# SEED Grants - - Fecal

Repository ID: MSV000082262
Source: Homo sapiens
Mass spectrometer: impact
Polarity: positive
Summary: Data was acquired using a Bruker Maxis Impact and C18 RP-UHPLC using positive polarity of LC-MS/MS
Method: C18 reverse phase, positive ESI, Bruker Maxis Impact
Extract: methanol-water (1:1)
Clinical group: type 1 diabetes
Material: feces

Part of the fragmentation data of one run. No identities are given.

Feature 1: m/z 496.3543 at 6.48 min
# strong
184.078
# weak
86.099 / 95.089 / 104.109 / 125.003 / 155.016 / 165.095 / 185.082 / 258.119 / 313.283 / 333.251 / 478.343 / 479.351 / 493.328 / 496.354

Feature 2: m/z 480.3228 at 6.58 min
# strong
165.096 / 313.284 / 315.238 / 339.298 / 340.303
# weak
95.089 / 109.104 / 119.088 / 121.104 / 135.121 / 149.099 / 149.136 / 151.079 / 155.015 / 159.120 / 163.080 / 173.024 / 187.041 / 308.303 / 316.245 / 477.331 / 478.332

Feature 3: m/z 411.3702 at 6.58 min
# strong
84.083 / 130.090 / 147.118 / 411.369
# weak
85.086 / 105.037 / 107.090 / 109.105 / 119.090 / 121.104 / 129.105 / 131.091 / 133.106 / 135.120 / 145.104 / 159.121 / 161.137 / 163.082 / 348.340 / 371.171 / 373.283 / 409.267

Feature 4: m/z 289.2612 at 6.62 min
# strong
81.072 / 93.073 / 95.088 / 105.072 / 107.088 / 109.104 / 119.089 / 121.104 / 123.120 / 133.105 / 135.120 / 145.105 / 147.121 / 149.137 / 159.121 / 161.137 / 163.153 / 175.153 / 189.169 / 215.185 / 271.250 / 289.261

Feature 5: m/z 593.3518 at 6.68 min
# strong
180.107 / 301.164
# weak
181.110 / 299.148 / 302.167 / 303.172 / 591.425

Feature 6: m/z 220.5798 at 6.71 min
# strong
105.037 / 160.996 / 179.007 / 197.019 / 215.030
# weak
77.040 / 95.051 / 106.039 / 117.004 / 147.988 / 150.989 / 163.084 / 166.000 / 180.009 / 188.120 / 198.021 / 216.031 / 217.033

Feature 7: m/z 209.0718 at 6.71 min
# strong
105.037 / 179.006 / 197.018
# weak
77.041 / 84.963 / 91.059 / 95.052 / 95.090 / 149.062 / 160.996 / 189.049 / 193.034 / 199.068 / 203.066

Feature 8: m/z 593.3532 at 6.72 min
# strong
180.108 / 301.165
# weak
181.111 / 302.168 / 303.175 / 591.426

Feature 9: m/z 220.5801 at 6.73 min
# strong
105.037 / 179.008 / 197.018 / 215.030
# weak
56.968 / 77.041 / 95.051 / 105.073 / 106.041 / 112.996 / 117.005 / 147.988 / 150.988 / 160.996 / 163.081 / 184.010 / 198.024 / 199.050 / 211.033 / 216.034 / 217.082 / 219.025

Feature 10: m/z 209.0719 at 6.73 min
# strong
105.037 / 179.008 / 197.019
# weak
77.042 / 91.056 / 95.053 / 106.041 / 117.003 / 137.032 / 149.065 / 150.066 / 155.042 / 160.998 / 166.000 / 169.059 / 180.011 / 184.010 / 185.056 / 189.052 / 196.989 / 197.055 / 203.062

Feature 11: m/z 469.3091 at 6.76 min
# strong
98.987 / 155.015
# weak
105.036 / 116.998 / 130.163 / 156.019 / 163.080 / 173.027 / 197.019 / 229.055 / 327.300 / 399.125 / 427.123

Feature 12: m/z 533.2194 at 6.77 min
# strong
105.036 / 163.081 / 195.008 / 301.120 / 362.141 / 399.125 / 503.154 / 504.157 / 521.168 / 531.375
# weak
106.040 / 149.065 / 164.083 / 176.999 / 215.029 / 269.048 / 319.059 / 339.301 / 363.142 / 381.116 / 400.128 / 530.374

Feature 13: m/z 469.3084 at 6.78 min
# strong
98.987 / 155.015
# weak
95.088 / 105.038 / 116.998 / 156.018 / 163.082 / 173.026 / 229.056 / 399.124

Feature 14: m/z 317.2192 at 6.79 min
# strong
105.036 / 149.064
# weak
79.055 / 93.073 / 95.090 / 106.040 / 107.088 / 109.104 / 119.090 / 133.105 / 135.120 / 136.937 / 150.067 / 154.946 / 172.957 / 192.963 / 197.018 / 228.985 / 246.998 / 253.118 / 273.139 / 317.219

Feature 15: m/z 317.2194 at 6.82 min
# strong
105.037 / 149.064
# weak
81.072 / 91.057 / 95.090 / 97.104 / 109.104 / 119.090 / 121.104 / 133.105 / 135.118 / 136.936 / 149.136 / 150.067 / 172.959 / 192.962 / 215.027 / 228.984 / 246.995 / 271.135 / 273.144 / 317.218

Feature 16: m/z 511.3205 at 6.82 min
# strong
339.301
# weak
83.088 / 89.063 / 95.088 / 98.987 / 105.037 / 109.105 / 121.105 / 133.090 / 135.120 / 155.015 / 163.081 / 173.025 / 184.079 / 247.251 / 265.261 / 340.305 / 362.140 / 385.354 / 399.123 / 509.329 / 511.328

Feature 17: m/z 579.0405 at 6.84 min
# strong
89.062 / 121.068 / 133.090 / 144.082 / 166.096 / 177.117 / 247.213 / 291.240 / 407.217 / 451.245 / 495.272 / 577.354
# weak
147.085 / 165.096 / 188.108 / 221.146 / 363.188 / 452.249 / 539.299 / 576.343 / 576.411 / 577.328

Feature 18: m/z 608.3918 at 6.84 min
# strong
133.090 / 605.443 / 606.446
# weak
85.104 / 89.062 / 121.068 / 144.081 / 147.085 / 165.096 / 166.096 / 177.118 / 188.109 / 221.145 / 247.214 / 291.241 / 363.190 / 407.217 / 451.244 / 495.274 / 539.300

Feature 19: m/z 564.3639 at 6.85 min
# strong
133.090 / 561.415 / 561.506 / 562.418
# weak
85.104 / 87.046 / 89.062 / 121.069 / 124.084 / 144.081 / 147.085 / 165.096 / 166.095 / 177.118 / 247.213 / 291.242 / 363.190 / 407.217 / 451.244 / 495.270 / 562.510

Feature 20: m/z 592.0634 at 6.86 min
# strong
89.062 / 121.068 / 133.090 / 144.081 / 177.117 / 180.108 / 247.214 / 291.241 / 299.148 / 301.164 / 407.217 / 451.245 / 495.271 / 589.410
# weak
85.104 / 124.085 / 147.084 / 165.096 / 166.095 / 302.167 / 363.190 / 590.413

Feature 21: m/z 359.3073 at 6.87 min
# strong
81.073 / 95.088 / 105.037 / 107.089 / 109.105 / 121.105 / 133.106 / 135.121 / 147.122 / 149.138 / 163.081 / 163.154 / 195.145 / 359.308
# weak
93.073 / 151.116 / 159.123 / 161.138 / 177.134 / 181.130 / 189.171 / 263.210

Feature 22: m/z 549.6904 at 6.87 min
# strong
89.063 / 121.069 / 133.091 / 144.082 / 147.086 / 166.097 / 177.118 / 247.215 / 291.243 / 407.218 / 451.244 / 495.276 / 546.385 / 547.384
# weak
85.105 / 102.071 / 124.085 / 149.101 / 165.096 / 221.148 / 363.191

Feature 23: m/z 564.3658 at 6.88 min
# strong
561.418 / 562.421
# weak
89.063 / 109.105 / 121.069 / 133.090 / 144.082 / 147.085 / 165.096 / 166.096 / 177.119 / 247.214 / 291.243 / 363.192 / 407.220 / 451.247 / 495.274 / 543.497 / 561.509 / 562.512

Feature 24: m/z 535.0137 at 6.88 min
# strong
89.063 / 121.068 / 133.090 / 144.081 / 147.086 / 176.999 / 177.119 / 195.009 / 247.215 / 291.242 / 339.301 / 407.219 / 451.246 / 495.275 / 532.386 / 533.306 / 533.365
# weak
85.103 / 188.110 / 337.218 / 363.193 / 441.253

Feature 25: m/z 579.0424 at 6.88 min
# strong
89.063 / 121.069 / 133.091 / 144.082 / 177.118 / 209.085 / 247.214 / 291.243 / 407.218 / 451.247 / 495.274 / 576.346 / 576.412 / 577.356 / 577.393
# weak
147.084 / 165.097 / 166.096 / 363.191 / 391.223 / 393.238 / 539.302

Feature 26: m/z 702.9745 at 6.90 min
# strong
89.063 / 133.091 / 144.083 / 177.120 / 247.216 / 291.244 / 451.249
# weak
87.048 / 121.069 / 124.086 / 131.075 / 147.086 / 165.098 / 166.097 / 175.104 / 188.111 / 210.126 / 221.148 / 248.220 / 292.247 / 407.222 / 495.278

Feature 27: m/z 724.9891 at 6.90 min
# strong
89.063 / 133.091 / 144.083 / 166.097 / 177.120 / 247.216 / 291.244
# weak
121.069 / 131.076 / 147.086 / 165.098 / 175.104 / 188.111 / 210.126 / 221.148 / 248.220 / 292.248 / 407.222 / 451.249 / 495.278 / 721.504 / 722.506

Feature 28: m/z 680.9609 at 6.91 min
# strong
89.063 / 133.091 / 144.083 / 177.119 / 247.217 / 291.244 / 407.221 / 451.248 / 677.472
# weak
85.105 / 121.069 / 147.086 / 165.098 / 166.097 / 188.111 / 210.127 / 221.147 / 248.219 / 292.248 / 363.192 / 495.278 / 678.477

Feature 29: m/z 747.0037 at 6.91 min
# strong
89.063 / 133.091 / 144.083 / 177.120 / 247.216 / 291.244
# weak
121.069 / 131.076 / 147.086 / 155.106 / 165.097 / 166.097 / 175.104 / 188.112 / 210.126 / 221.148 / 248.219 / 292.247 / 407.220 / 451.249 / 495.276 / 746.993

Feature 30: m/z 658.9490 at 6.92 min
# strong
89.064 / 121.070 / 133.092 / 144.083 / 166.098 / 177.120 / 247.216 / 291.245 / 407.222 / 451.251
# weak
124.086 / 147.087 / 165.099 / 188.112 / 221.148 / 245.238 / 248.219 / 263.248 / 359.311 / 363.195 / 451.291 / 495.279
